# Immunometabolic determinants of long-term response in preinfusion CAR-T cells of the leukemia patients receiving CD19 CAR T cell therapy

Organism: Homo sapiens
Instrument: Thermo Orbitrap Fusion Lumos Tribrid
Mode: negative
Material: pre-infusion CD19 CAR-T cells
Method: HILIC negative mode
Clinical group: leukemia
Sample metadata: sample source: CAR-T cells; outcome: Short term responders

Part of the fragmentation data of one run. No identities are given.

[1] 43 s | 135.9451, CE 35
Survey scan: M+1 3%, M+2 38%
strong (>30%): 109.9417 135.9447

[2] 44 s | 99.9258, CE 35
strong (>30%): 59.0135
medium (5-30%): 72.9928 99.9254

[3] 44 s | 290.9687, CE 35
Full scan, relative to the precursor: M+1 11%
strong (>30%): 61.9880
medium (5-30%): 59.0135 142.9438

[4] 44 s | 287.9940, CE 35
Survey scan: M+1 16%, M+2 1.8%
strong (>30%): 59.0135
medium (5-30%): 60.0169 144.9518 204.9734 228.9737
weak (<5%): 143.9517

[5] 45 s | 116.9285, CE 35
strong (>30%): 100.9255

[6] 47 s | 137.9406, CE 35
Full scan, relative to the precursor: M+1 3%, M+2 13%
strong (>30%): 111.9371 137.9401

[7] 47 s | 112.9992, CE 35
strong (>30%): 68.9955

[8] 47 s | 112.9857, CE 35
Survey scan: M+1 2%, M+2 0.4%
strong (>30%): 68.9954
weak (<5%): 112.9852

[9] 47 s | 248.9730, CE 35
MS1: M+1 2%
strong (>30%): 248.9727
weak (<5%): 61.9880 169.0654

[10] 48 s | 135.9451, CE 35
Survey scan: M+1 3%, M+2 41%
strong (>30%): 109.9417
medium (5-30%): 135.9447

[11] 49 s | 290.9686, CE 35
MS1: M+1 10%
strong (>30%): 61.9881
medium (5-30%): 59.0136 142.9438
weak (<5%): 79.9570

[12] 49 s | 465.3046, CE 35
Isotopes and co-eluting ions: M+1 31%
strong (>30%): 96.9597 465.3032

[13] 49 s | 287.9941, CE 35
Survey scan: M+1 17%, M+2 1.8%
strong (>30%): 59.0134
medium (5-30%): 60.0167 204.9732 228.9736
weak (<5%): 143.9514 144.9517 203.9724

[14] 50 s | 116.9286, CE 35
strong (>30%): 100.9257

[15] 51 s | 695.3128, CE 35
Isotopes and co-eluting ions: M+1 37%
strong (>30%): 654.3033
medium (5-30%): 116.9278 135.9446 149.0003 205.1589 206.1626 278.1835 285.1248 286.1288 355.1646 427.1888 428.1915 447.1329 448.1371

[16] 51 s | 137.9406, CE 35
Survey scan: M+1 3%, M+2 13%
strong (>30%): 111.9372
medium (5-30%): 137.9402
weak (<5%): 108.0215

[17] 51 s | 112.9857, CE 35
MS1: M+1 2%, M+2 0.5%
strong (>30%): 68.9955
weak (<5%): 112.9853

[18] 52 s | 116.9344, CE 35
strong (>30%): 99.9254

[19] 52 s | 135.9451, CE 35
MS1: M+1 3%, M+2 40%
strong (>30%): 109.9417
medium (5-30%): 135.9447

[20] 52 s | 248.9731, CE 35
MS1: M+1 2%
strong (>30%): 248.9727
medium (5-30%): 169.0654
weak (<5%): 61.9881 79.9572 135.9449 205.1598

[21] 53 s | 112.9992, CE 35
strong (>30%): 68.9954

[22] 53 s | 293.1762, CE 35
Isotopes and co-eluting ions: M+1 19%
strong (>30%): 96.9599 220.1464 221.1542 236.1051 293.1782
medium (5-30%): 61.9882 136.0892 192.1154 193.1595 205.1228 214.9137 232.9243 274.8803
weak (<5%): 249.1853

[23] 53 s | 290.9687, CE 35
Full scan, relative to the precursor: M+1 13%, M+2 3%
strong (>30%): 61.9881
medium (5-30%): 59.0136 142.9439
weak (<5%): 79.9571

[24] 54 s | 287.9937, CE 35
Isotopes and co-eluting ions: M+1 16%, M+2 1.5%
strong (>30%): 59.0136
medium (5-30%): 60.0169 204.9734 228.9739
weak (<5%): 144.9519

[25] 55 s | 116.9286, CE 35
strong (>30%): 99.9256 116.9282

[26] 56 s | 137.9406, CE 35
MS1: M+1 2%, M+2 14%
strong (>30%): 111.9372
medium (5-30%): 137.9402

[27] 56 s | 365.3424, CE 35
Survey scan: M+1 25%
strong (>30%): 365.3415
weak (<5%): 123.9984

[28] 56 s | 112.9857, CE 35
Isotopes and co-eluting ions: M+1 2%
strong (>30%): 68.9954
weak (<5%): 112.9853

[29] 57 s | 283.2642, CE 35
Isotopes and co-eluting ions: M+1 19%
strong (>30%): 283.2635
weak (<5%): 183.0118

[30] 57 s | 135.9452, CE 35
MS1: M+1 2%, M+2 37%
strong (>30%): 109.9417
medium (5-30%): 135.9447

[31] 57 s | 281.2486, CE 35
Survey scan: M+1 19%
strong (>30%): 281.2479
weak (<5%): 281.2116 281.2188 281.2845

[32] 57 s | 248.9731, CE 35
strong (>30%): 248.9728
medium (5-30%): 169.0654
weak (<5%): 79.9570 135.9446 205.1595

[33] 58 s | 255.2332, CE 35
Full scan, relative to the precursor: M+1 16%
strong (>30%): 255.2325
weak (<5%): 255.0688 255.1057 255.1999 255.2642

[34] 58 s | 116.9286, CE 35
strong (>30%): 100.9256

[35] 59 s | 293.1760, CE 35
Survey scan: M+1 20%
strong (>30%): 220.1460 221.1538 236.1047
medium (5-30%): 96.9597 136.0889 192.1151 193.1593 205.1227 249.1852 293.1769
weak (<5%): 71.0135 177.0914

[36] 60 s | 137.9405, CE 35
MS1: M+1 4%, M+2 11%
strong (>30%): 111.9370
medium (5-30%): 108.0213 137.9400

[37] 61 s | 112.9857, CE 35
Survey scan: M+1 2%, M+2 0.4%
strong (>30%): 68.9954
weak (<5%): 112.9852

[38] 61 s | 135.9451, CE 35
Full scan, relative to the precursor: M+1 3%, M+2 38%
strong (>30%): 109.9417 135.9447

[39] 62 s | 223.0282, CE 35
strong (>30%): 223.0278
medium (5-30%): 74.9905 93.0011 149.0093 206.9966
weak (<5%): 59.0135 59.9670 96.9599 123.9017 125.8993 150.9887 166.0631 195.1388

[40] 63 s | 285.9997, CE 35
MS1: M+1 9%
strong (>30%): 59.0136
medium (5-30%): 141.9572 201.9783 225.9783
weak (<5%): 159.9678

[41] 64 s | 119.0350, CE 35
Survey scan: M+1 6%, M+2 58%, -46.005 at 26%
strong (>30%): 59.0135

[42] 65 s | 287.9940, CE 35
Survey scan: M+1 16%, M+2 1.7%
strong (>30%): 59.0135
medium (5-30%): 60.0169 204.9735 228.9738
weak (<5%): 61.9880 144.9520 203.9726

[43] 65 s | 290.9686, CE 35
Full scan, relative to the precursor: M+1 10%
strong (>30%): 61.9880
medium (5-30%): 59.0135 142.9436

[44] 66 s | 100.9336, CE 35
strong (>30%): 59.0135 83.9306 100.9333
medium (5-30%): 57.0343
weak (<5%): 60.0169

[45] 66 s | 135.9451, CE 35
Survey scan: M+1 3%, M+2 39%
strong (>30%): 109.9418
medium (5-30%): 135.9447

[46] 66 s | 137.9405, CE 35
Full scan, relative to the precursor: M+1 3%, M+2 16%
strong (>30%): 111.9370
medium (5-30%): 108.0213 137.9400

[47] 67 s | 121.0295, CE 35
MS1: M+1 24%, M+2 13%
strong (>30%): 59.0135 61.0178 121.0291
medium (5-30%): 60.0169 77.0543 92.0265
weak (<5%): 78.9666 93.0342

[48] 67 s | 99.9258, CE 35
strong (>30%): 59.0135
medium (5-30%): 99.9255
weak (<5%): 72.9928

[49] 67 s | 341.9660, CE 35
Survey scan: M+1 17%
strong (>30%): 68.9955 112.9852

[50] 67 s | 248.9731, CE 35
strong (>30%): 248.9729
weak (<5%): 59.0135 61.9880 79.9571 93.0345 96.9599 100.9334 134.8941 178.9831 210.1999

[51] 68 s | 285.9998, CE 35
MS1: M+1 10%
strong (>30%): 59.0135
medium (5-30%): 141.9570 201.9780 225.9779
weak (<5%): 116.9280 142.9437 158.9386 226.8739

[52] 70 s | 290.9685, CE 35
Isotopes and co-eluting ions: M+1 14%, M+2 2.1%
strong (>30%): 61.9880
medium (5-30%): 59.0135 142.9436

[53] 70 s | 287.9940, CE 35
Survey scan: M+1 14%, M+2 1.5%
strong (>30%): 59.0135
medium (5-30%): 60.0168 204.9731 228.9736
weak (<5%): 61.9880 143.9515 144.9518 203.9724

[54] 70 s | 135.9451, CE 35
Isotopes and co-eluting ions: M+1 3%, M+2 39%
strong (>30%): 109.9416
medium (5-30%): 135.9446

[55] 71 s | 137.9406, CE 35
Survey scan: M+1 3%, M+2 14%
strong (>30%): 111.9371
medium (5-30%): 137.9401

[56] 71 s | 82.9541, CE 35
strong (>30%): 82.9539
medium (5-30%): 66.9590
weak (<5%): 50.9640 68.0014

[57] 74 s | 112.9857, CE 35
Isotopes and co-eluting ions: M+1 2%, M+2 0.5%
strong (>30%): 68.9954
weak (<5%): 112.9852

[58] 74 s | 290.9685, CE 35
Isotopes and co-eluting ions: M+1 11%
strong (>30%): 61.9880
medium (5-30%): 59.0135 142.9437

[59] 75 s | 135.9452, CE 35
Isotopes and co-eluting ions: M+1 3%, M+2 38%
strong (>30%): 109.9417
medium (5-30%): 135.9447

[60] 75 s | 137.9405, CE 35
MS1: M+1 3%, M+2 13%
strong (>30%): 111.9370
medium (5-30%): 137.9400

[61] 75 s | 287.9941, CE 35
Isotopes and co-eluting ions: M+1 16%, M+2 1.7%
strong (>30%): 59.0135
medium (5-30%): 60.0169 204.9732 228.9738
weak (<5%): 144.9519 203.9726

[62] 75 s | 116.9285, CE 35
strong (>30%): 100.9255

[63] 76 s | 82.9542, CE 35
strong (>30%): 82.9538
medium (5-30%): 66.9589
weak (<5%): 50.9640 68.0014

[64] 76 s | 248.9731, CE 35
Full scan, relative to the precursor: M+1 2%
strong (>30%): 248.9727
weak (<5%): 61.9881 79.9571 135.9446

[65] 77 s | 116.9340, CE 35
strong (>30%): 99.9254

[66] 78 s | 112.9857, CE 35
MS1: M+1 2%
strong (>30%): 68.9955
weak (<5%): 112.9853

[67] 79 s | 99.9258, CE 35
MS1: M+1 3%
strong (>30%): 59.0135
medium (5-30%): 72.9928 99.9255

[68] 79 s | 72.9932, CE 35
strong (>30%): 50.7147 72.9928

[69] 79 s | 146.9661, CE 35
strong (>30%): 61.9880
weak (<5%): 57.9753

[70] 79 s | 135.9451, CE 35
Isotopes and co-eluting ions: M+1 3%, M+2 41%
strong (>30%): 109.9417
medium (5-30%): 135.9446

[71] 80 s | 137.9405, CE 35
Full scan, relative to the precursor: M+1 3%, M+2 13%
strong (>30%): 111.9370
medium (5-30%): 137.9400

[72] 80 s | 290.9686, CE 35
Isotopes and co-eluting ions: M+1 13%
strong (>30%): 61.9880
medium (5-30%): 59.0135 142.9436
weak (<5%): 79.9569

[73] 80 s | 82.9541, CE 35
strong (>30%): 82.9538
medium (5-30%): 66.9589
weak (<5%): 50.9639 68.0013

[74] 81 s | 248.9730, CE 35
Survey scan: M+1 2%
strong (>30%): 248.9727
weak (<5%): 61.9881 135.9446

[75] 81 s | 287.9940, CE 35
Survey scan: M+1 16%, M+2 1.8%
strong (>30%): 59.0135
medium (5-30%): 60.0169 204.9733 228.9739
weak (<5%): 144.9519 203.9725

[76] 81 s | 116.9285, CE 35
strong (>30%): 100.9256

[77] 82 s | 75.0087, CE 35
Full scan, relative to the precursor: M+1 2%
strong (>30%): 75.0085
medium (5-30%): 54.8115

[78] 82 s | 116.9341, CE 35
strong (>30%): 99.9254

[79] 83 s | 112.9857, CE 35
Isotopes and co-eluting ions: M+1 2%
strong (>30%): 68.9954
weak (<5%): 112.9852

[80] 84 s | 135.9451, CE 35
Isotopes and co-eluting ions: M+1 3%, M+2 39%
strong (>30%): 109.9417
medium (5-30%): 135.9447

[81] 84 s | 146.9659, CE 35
strong (>30%): 61.9880

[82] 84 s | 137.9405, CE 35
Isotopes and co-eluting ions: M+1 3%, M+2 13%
strong (>30%): 111.9371
medium (5-30%): 137.9400

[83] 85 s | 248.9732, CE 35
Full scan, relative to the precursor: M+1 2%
strong (>30%): 248.9726
weak (<5%): 61.9881 93.0344 135.9447

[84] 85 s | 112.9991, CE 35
strong (>30%): 68.9955

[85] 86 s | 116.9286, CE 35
strong (>30%): 100.9255

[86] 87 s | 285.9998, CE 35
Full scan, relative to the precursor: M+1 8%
strong (>30%): 59.0135
medium (5-30%): 141.9570 201.9782 225.9781
weak (<5%): 158.9384

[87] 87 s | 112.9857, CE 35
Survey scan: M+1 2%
strong (>30%): 68.9954
weak (<5%): 112.9852

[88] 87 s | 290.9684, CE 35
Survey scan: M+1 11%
strong (>30%): 61.9880
medium (5-30%): 59.0135 142.9437
weak (<5%): 79.9571

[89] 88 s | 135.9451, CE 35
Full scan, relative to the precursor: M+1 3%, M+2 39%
strong (>30%): 109.9417
medium (5-30%): 135.9447

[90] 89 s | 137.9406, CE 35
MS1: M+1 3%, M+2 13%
strong (>30%): 111.9371
medium (5-30%): 137.9401
weak (<5%): 108.0214

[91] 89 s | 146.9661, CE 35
strong (>30%): 61.9880
